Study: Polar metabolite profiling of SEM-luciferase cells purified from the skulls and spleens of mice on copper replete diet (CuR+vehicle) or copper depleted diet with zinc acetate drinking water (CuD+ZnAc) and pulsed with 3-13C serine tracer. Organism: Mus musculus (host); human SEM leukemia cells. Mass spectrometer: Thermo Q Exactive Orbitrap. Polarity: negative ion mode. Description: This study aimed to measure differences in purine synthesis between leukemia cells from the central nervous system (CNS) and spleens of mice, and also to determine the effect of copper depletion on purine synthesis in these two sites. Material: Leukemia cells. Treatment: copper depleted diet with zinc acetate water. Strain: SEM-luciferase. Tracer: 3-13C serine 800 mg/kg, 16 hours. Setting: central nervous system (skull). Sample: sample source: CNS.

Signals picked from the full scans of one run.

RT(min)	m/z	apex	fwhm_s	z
6.10	102.028	3.5e5	33	-
6.10	390.050	3.2e5	14	-
6.10	115.062	2.5e5	11	-
6.12	365.037	2.6e6	14	1
6.12	187.026	8.7e5	17	-
6.12	203.020	8.4e5	11	-
6.12	362.043	5.7e5	15	-
6.12	114.020	3.4e5	51	-
6.12	244.008	2.9e5	8	-
6.14	127.004	2.4e6	28	-
6.14	142.051	9.8e5	24	-
6.14	516.998	9.2e5	10	-
6.14	503.050	9.1e5	11	-
6.14	110.025	8.2e5	131	-
6.14	316.740	5.8e5	10	-
6.14	782.951	4.7e5	10	-
6.14	237.062	4.4e5	24	-
6.14	291.054	3.9e5	21	-
6.16	116.036	1.7e6	16	-
6.16	287.042	1.5e6	17	-
6.16	142.015	1.3e6	16	-
6.16	386.975	1.3e6	8	-
6.16	382.966	1.2e6	15	1
6.16	593.962	1.1e6	13	-
6.16	378.989	9.4e5	13	-
6.16	185.987	8.8e5	54	-
6.16	192.034	8.8e5	15	-
6.16	111.020	8.3e5	20	-
6.16	155.010	7.1e5	11	-
6.16	242.079	5.4e5	15	-
6.16	155.047	5.0e5	11	-
6.16	215.838	4.2e5	11	-
6.16	112.041	4.0e5	15	-
6.16	318.053	3.5e5	6	-
6.18	254.016	3.8e6	14	-
6.18	518.965	2.5e6	13	1
6.18	241.021	2.3e6	7	-
6.18	120.999	2.2e6	15	-
6.18	167.035	2.1e6	14	-
6.18	165.997	2.0e6	13	-
6.18	189.022	1.8e6	7	-
6.18	275.042	1.7e6	15	-
6.18	167.005	1.6e6	8	-
6.18	784.156	1.6e6	14	-
6.18	137.025	1.4e6	17	-
6.18	236.006	1.4e6	15	-
6.18	288.918	1.2e6	26	-
6.18	391.573	1.1e6	15	-
6.18	373.023	1.1e6	18	-
6.18	247.047	1.1e6	21	-
6.18	305.052	1.0e6	42	-
6.18	197.031	1.0e6	9	-
6.18	203.057	9.6e5	17	-
6.18	187.073	8.2e5	15	-
6.18	345.065	7.9e5	13	-
6.18	74.025	7.1e5	14	-
6.18	144.031	6.9e5	21	-
6.18	381.972	6.7e5	11	-
6.18	291.009	6.3e5	16	-
6.18	180.034	6.2e5	10	-
6.18	137.036	6.2e5	22	-
6.18	389.821	5.9e5	14	-
6.18	256.095	5.9e5	14	-
6.18	126.020	5.8e5	30	-
6.18	152.036	5.7e5	87	-
6.18	387.062	5.2e5	8	-
6.18	200.057	5.1e5	18	-
6.18	348.964	4.8e5	15	-
6.18	320.063	4.7e5	11	-
6.18	334.051	4.6e5	18	-
6.18	373.080	4.2e5	10	-
6.18	115.077	4.0e5	75	-
6.18	278.014	4.0e5	13	-
6.18	99.007	4.0e5	22	-
6.18	104.036	3.4e5	14	-
6.18	151.994	2.7e5	5	-
6.20	476.162	3.2e6	18	2
6.20	151.027	2.8e6	14	-
6.20	380.988	2.8e6	24	-
6.20	345.024	2.1e6	14	-
6.20	219.052	2.1e6	14	-
6.20	150.002	1.8e6	9	-
6.20	231.052	1.1e6	9	-
6.20	435.080	9.8e5	6	-
6.20	953.335	8.2e5	15	1
6.20	219.015	7.8e5	22	-
6.20	123.015	7.1e5	5	-
6.20	415.066	6.4e5	10	-
6.20	477.071	6.0e5	18	-
6.20	109.041	5.7e5	17	-
6.20	302.137	5.6e5	15	-
6.20	573.093	5.4e5	14	-
6.20	188.025	4.8e5	6	-
6.20	215.068	4.7e5	8	-
6.20	608.976	4.5e5	11	-
6.20	465.071	4.4e5	8	-
6.20	455.099	4.2e5	20	-
6.20	319.068	3.7e5	10	-
6.20	389.074	3.2e5	16	-
6.20	625.065	3.0e5	7	-
6.20	191.011	2.8e5	9	-
6.22	138.002	4.3e6	28	1
6.22	99.009	4.2e6	37	-
6.22	265.057	3.1e6	14	1
6.22	286.920	2.6e6	30	-
6.22	460.080	2.2e6	18	-
6.22	159.030	1.9e6	17	-
6.22	287.059	1.6e6	15	-
6.22	293.052	1.3e6	24	-
6.22	296.477	1.0e6	11	-
6.22	162.041	7.9e5	42	-
6.22	193.036	7.0e5	22	-
6.22	274.482	6.8e5	13	-
6.22	125.025	6.1e5	47	-
6.22	174.978	5.2e5	11	-
6.22	199.171	5.0e5	65	-
6.22	431.063	4.4e5	8	-
6.22	211.083	4.0e5	8	-
6.22	101.061	3.3e5	25	-
6.22	349.079	3.3e5	7	-
6.23	242.029	4.5e6	9	1
6.23	115.004	3.0e6	16	-
6.23	277.057	2.7e6	23	-
6.23	141.020	2.6e6	22	-
6.23	126.905	2.4e6	16	-
6.23	72.993	1.8e6	86	-
6.23	183.030	9.8e5	24	-
6.23	83.025	6.9e5	64	-
6.23	423.061	6.8e5	14	-
6.23	318.933	5.1e5	13	-
6.23	157.015	4.6e5	41	-
6.23	391.070	3.5e5	10	-
6.23	297.245	3.5e5	32	-
6.23	294.994	3.4e5	29	-
6.23	231.983	3.4e5	23	-
6.23	185.010	3.2e5	8	-
6.23	108.004	2.6e5	17	-
6.25	168.078	4.3e6	13	1
6.25	172.034	2.1e6	17	1
6.25	153.020	1.8e6	21	-
6.25	155.001	1.5e6	17	-
6.25	469.086	1.3e6	19	1
6.25	545.114	9.9e5	11	-
6.25	163.041	8.5e5	16	-
6.25	233.048	7.6e5	15	-
6.25	323.044	7.3e5	15	-
6.25	292.032	7.2e5	34	-
6.25	487.096	6.8e5	17	-
6.25	277.038	6.4e5	15	-
6.25	182.996	6.0e5	30	-
6.25	378.032	4.6e5	11	-
6.25	359.081	4.5e5	29	-
6.25	679.020	3.9e5	10	-
6.25	179.036	3.7e5	25	-
6.25	208.062	3.4e5	14	-
6.25	367.008	3.3e5	33	-
6.27	343.066	5.0e5	21	-
6.27	127.040	3.1e5	18	-
6.27	283.045	2.8e5	11	-
6.29	531.118	4.4e6	15	1
6.29	453.090	2.3e6	18	1
6.29	218.036	1.8e6	9	-
6.29	149.046	1.6e6	17	-
6.29	374.079	1.6e6	13	-
6.29	479.087	1.2e6	26	1
6.29	260.055	1.1e6	15	-
6.29	216.016	9.1e5	53	-
6.29	186.087	6.9e5	16	-
6.29	475.072	6.2e5	18	-
6.29	143.035	5.4e5	47	-
6.29	114.937	5.3e5	36	-
6.29	96.009	4.8e5	53	-
6.29	156.031	4.1e5	26	-
6.29	317.976	3.9e5	9	-
6.29	279.037	3.4e5	9	-
6.31	243.052	3.2e6	24	1
6.31	113.025	2.0e6	26	-
6.31	202.049	2.0e6	15	-
6.31	100.004	1.5e6	51	-
6.31	458.904	1.2e6	36	-
6.31	297.047	7.1e5	10	-
6.31	189.091	6.9e5	15	-
6.31	370.060	6.8e5	19	-
6.31	379.979	6.5e5	14	-
6.31	464.119	6.2e5	11	-
6.31	124.992	6.1e5	9	-
6.31	351.075	5.6e5	19	-
6.31	143.108	5.5e5	28	-
6.31	206.992	4.7e5	24	-
6.31	119.051	4.4e5	13	-
6.31	213.992	3.9e5	14	-
6.31	118.999	3.8e5	30	-
6.31	345.084	3.7e5	21	-
6.31	276.073	3.6e5	22	-
6.31	237.125	3.2e5	49	-
6.31	546.117	3.2e5	9	-
6.31	213.002	3.1e5	9	-
6.31	393.069	2.9e5	14	-
6.31	427.942	2.3e5	28	-
6.31	175.062	2.1e5	6	-
